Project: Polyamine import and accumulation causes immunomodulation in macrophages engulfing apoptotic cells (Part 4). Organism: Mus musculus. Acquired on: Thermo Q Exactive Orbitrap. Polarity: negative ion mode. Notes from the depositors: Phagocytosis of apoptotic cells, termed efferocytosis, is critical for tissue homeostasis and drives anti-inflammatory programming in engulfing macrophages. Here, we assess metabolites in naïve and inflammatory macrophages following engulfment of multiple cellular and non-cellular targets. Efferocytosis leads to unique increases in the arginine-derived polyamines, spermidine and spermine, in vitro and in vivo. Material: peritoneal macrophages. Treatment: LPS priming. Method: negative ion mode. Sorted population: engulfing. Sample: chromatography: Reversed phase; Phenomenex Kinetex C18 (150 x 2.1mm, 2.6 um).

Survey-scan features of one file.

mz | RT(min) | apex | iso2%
255.232 | 2.93 | 6.7e6 | 1
585.528 | 2.93 | 1.8e5 | 10
108.019 | 2.94 | 5.2e5 | -
83.024 | 2.96 | 4.6e6 | -
281.248 | 2.97 | 5.3e5 | -
83.023 | 2.99 | 4.5e6 | -
106.039 | 2.99 | 2.1e7 | -
107.035 | 2.99 | 4.4e6 | -
120.019 | 2.99 | 7.1e5 | -
108.019 | 2.99 | 5.8e5 | -
107.035 | 3.01 | 4.6e6 | -
106.039 | 3.05 | 2.1e7 | -
116.927 | 3.07 | 4.7e6 | -
107.043 | 3.08 | 1.3e6 | -
83.023 | 3.08 | 4.8e6 | -
83.024 | 3.10 | 3.9e6 | -
120.019 | 3.10 | 7.6e5 | -
93.008 | 3.10 | 6.8e5 | -
108.019 | 3.15 | 6.4e5 | -
107.035 | 3.15 | 4.8e6 | -
83.023 | 3.15 | 4.6e6 | -
65.013 | 3.15 | 6.1e5 | -
107.043 | 3.16 | 1.3e6 | -
83.024 | 3.18 | 4.7e6 | -
107.035 | 3.20 | 5.6e6 | -
106.039 | 3.20 | 2.4e7 | -
83.023 | 3.20 | 5.0e6 | -
145.051 | 3.20 | 1.6e6 | -
120.019 | 3.20 | 8.6e5 | -
108.019 | 3.20 | 7.1e5 | -
116.024 | 3.20 | 5.3e5 | -
107.035 | 3.21 | 4.3e6 | -
82.028 | 3.21 | 4.1e5 | -
83.023 | 3.22 | 5.3e6 | -
118.040 | 3.22 | 7.7e5 | -
108.019 | 3.25 | 8.0e5 | -
107.035 | 3.25 | 5.2e6 | -
120.019 | 3.25 | 9.2e5 | -
90.008 | 3.26 | 7.0e5 | -
83.023 | 3.27 | 5.0e6 | -
108.019 | 3.27 | 7.5e5 | -
83.024 | 3.29 | 4.3e6 | -
116.024 | 3.29 | 5.7e5 | -
120.019 | 3.30 | 9.1e5 | -
107.035 | 3.33 | 5.3e6 | -
118.040 | 3.33 | 7.1e5 | -
106.039 | 3.34 | 2.3e7 | -
145.051 | 3.34 | 1.5e6 | -
120.019 | 3.34 | 9.1e5 | -
83.024 | 3.35 | 5.1e6 | -
108.019 | 3.35 | 8.8e5 | -
93.008 | 3.35 | 8.7e5 | -
134.035 | 3.35 | 7.8e5 | -
80.000 | 3.35 | 6.1e5 | -
124.014 | 3.35 | 5.6e5 | -
121.027 | 3.35 | 2.3e5 | -
150.030 | 3.35 | 1.7e5 | -
106.039 | 3.37 | 2.5e7 | 1
107.035 | 3.37 | 5.7e6 | -
83.023 | 3.37 | 5.3e6 | -
116.927 | 3.37 | 5.0e6 | -
134.035 | 3.40 | 7.1e5 | -
83.023 | 3.40 | 5.3e6 | -
106.039 | 3.41 | 2.5e7 | -
83.023 | 3.41 | 4.8e6 | -
145.051 | 3.41 | 1.6e6 | -
120.019 | 3.41 | 1.0e6 | -
108.019 | 3.41 | 7.7e5 | -
107.035 | 3.44 | 5.5e6 | -
83.024 | 3.45 | 4.4e6 | -
83.023 | 3.46 | 5.3e6 | -
283.264 | 3.46 | 5.0e6 | 2
116.927 | 3.46 | 4.8e6 | -
107.043 | 3.46 | 1.5e6 | -
131.035 | 3.47 | 1.8e6 | -
145.051 | 3.47 | 1.7e6 | -
120.019 | 3.47 | 9.8e5 | -
134.035 | 3.47 | 8.4e5 | -
118.040 | 3.47 | 7.8e5 | -
172.062 | 3.47 | 4.8e5 | -
158.046 | 3.47 | 2.5e5 | -
108.019 | 3.48 | 7.5e5 | -
106.039 | 3.52 | 2.6e7 | -
107.035 | 3.52 | 5.8e6 | -
83.023 | 3.52 | 5.5e6 | -
145.051 | 3.52 | 1.7e6 | -
213.089 | 3.52 | 2.1e5 | -
69.008 | 3.54 | 8.3e5 | -
120.019 | 3.54 | 1.1e6 | -
100.998 | 3.54 | 1.0e6 | -
108.019 | 3.54 | 8.9e5 | -
80.000 | 3.54 | 6.2e5 | -
94.003 | 3.54 | 4.7e5 | -
65.997 | 3.54 | 4.4e5 | -
97.003 | 3.54 | 4.0e5 | -
104.024 | 3.54 | 2.7e5 | -
109.003 | 3.54 | 2.6e5 | -
161.046 | 3.54 | 2.3e5 | -
123.019 | 3.54 | 2.0e5 | -
106.039 | 3.57 | 2.4e7 | -
106.039 | 3.58 | 2.6e7 | -
83.023 | 3.58 | 5.7e6 | -
120.019 | 3.58 | 1.1e6 | -
107.035 | 3.59 | 5.6e6 | -
116.927 | 3.61 | 6.5e6 | -
107.043 | 3.62 | 1.5e6 | -
157.051 | 3.62 | 5.6e5 | -
135.030 | 3.62 | 2.9e5 | -
124.050 | 3.63 | 4.9e5 | -
73.015 | 3.65 | 3.7e5 | -
108.055 | 3.65 | 2.2e5 | -
107.043 | 3.65 | 1.6e6 | -
120.019 | 3.65 | 1.1e6 | -
117.019 | 3.65 | 4.9e5 | -
119.024 | 3.65 | 2.8e5 | -
106.039 | 3.67 | 2.5e7 | -
93.008 | 3.67 | 1.1e6 | -
122.035 | 3.67 | 1.0e6 | -
90.008 | 3.67 | 9.6e5 | -
108.019 | 3.67 | 8.6e5 | -
65.013 | 3.67 | 8.6e5 | -
116.024 | 3.67 | 6.9e5 | -
66.008 | 3.67 | 4.6e5 | -
147.030 | 3.67 | 3.3e5 | -
146.035 | 3.67 | 2.7e5 | -
121.998 | 3.67 | 2.5e5 | -
159.030 | 3.67 | 2.4e5 | -
134.058 | 3.67 | 2.1e5 | -
133.998 | 3.67 | 2.1e5 | -
138.030 | 3.67 | 2.0e5 | -
133.014 | 3.67 | 1.7e5 | -
118.003 | 3.68 | 6.3e5 | -
132.019 | 3.68 | 3.0e5 | -
141.019 | 3.68 | 2.6e5 | -
144.019 | 3.68 | 2.0e5 | -
143.035 | 3.68 | 1.9e5 | -
155.035 | 3.68 | 1.7e5 | -
120.019 | 3.70 | 1.0e6 | -
121.003 | 3.70 | 1.7e5 | -
117.927 | 3.71 | 1.1e6 | -
93.008 | 3.71 | 9.2e5 | -
108.019 | 3.71 | 7.5e5 | -
107.043 | 3.72 | 1.7e6 | -
83.023 | 3.73 | 6.6e6 | -
107.035 | 3.73 | 5.5e6 | -
106.039 | 3.74 | 2.8e7 | -
116.927 | 3.74 | 2.1e7 | 3
117.927 | 3.74 | 2.4e6 | -
145.051 | 3.74 | 1.7e6 | -
114.933 | 3.74 | 1.1e6 | -
130.040 | 3.74 | 9.2e5 | -
121.050 | 3.74 | 9.0e5 | -
163.061 | 3.74 | 4.8e5 | -
186.077 | 3.74 | 3.5e5 | -
149.046 | 3.74 | 2.9e5 | -
133.051 | 3.74 | 1.1e6 | -
120.055 | 3.74 | 9.5e5 | 4
118.040 | 3.74 | 8.4e5 | -
147.066 | 3.74 | 4.0e5 | -
159.066 | 3.74 | 3.5e5 | -
83.023 | 3.75 | 6.6e6 | -
134.893 | 3.75 | 1.9e6 | -
92.024 | 3.75 | 1.4e6 | -
132.055 | 3.75 | 1.1e6 | 6
110.034 | 3.75 | 6.1e5 | -
136.890 | 3.75 | 5.5e5 | -
136.050 | 3.75 | 4.6e5 | -
148.050 | 3.75 | 3.9e5 | -
150.066 | 3.75 | 3.1e5 | -
171.066 | 3.75 | 3.0e5 | -
138.066 | 3.75 | 2.6e5 | -
144.055 | 3.75 | 2.0e5 | -
134.071 | 3.75 | 1.9e5 | -
146.071 | 3.75 | 1.8e5 | -
141.015 | 3.76 | 2.1e6 | -
123.901 | 3.76 | 1.2e6 | -
88.002 | 3.76 | 3.6e5 | -
173.082 | 3.76 | 1.8e5 | -
123.901 | 3.77 | 6.6e6 | 76
217.002 | 3.77 | 4.2e6 | -
127.000 | 3.77 | 2.4e6 | -
158.938 | 3.77 | 2.0e6 | -
132.867 | 3.77 | 1.4e6 | -
134.864 | 3.77 | 1.4e6 | -
234.975 | 3.77 | 1.3e6 | -
127.896 | 3.77 | 9.5e5 | -
202.987 | 3.77 | 8.0e5 | -
142.019 | 3.77 | 7.0e5 | -
235.973 | 3.77 | 6.5e5 | -
299.006 | 3.77 | 6.3e5 | -
223.019 | 3.77 | 6.0e5 | -
236.971 | 3.77 | 5.2e5 | -
136.862 | 3.77 | 4.4e5 | -
194.973 | 3.77 | 4.1e5 | -
115.919 | 3.77 | 4.0e5 | -
201.025 | 3.77 | 3.9e5 | -
156.990 | 3.77 | 2.4e5 | -
159.938 | 3.77 | 2.2e5 | -
284.990 | 3.77 | 1.8e5 | -
180.956 | 3.77 | 1.7e5 | -
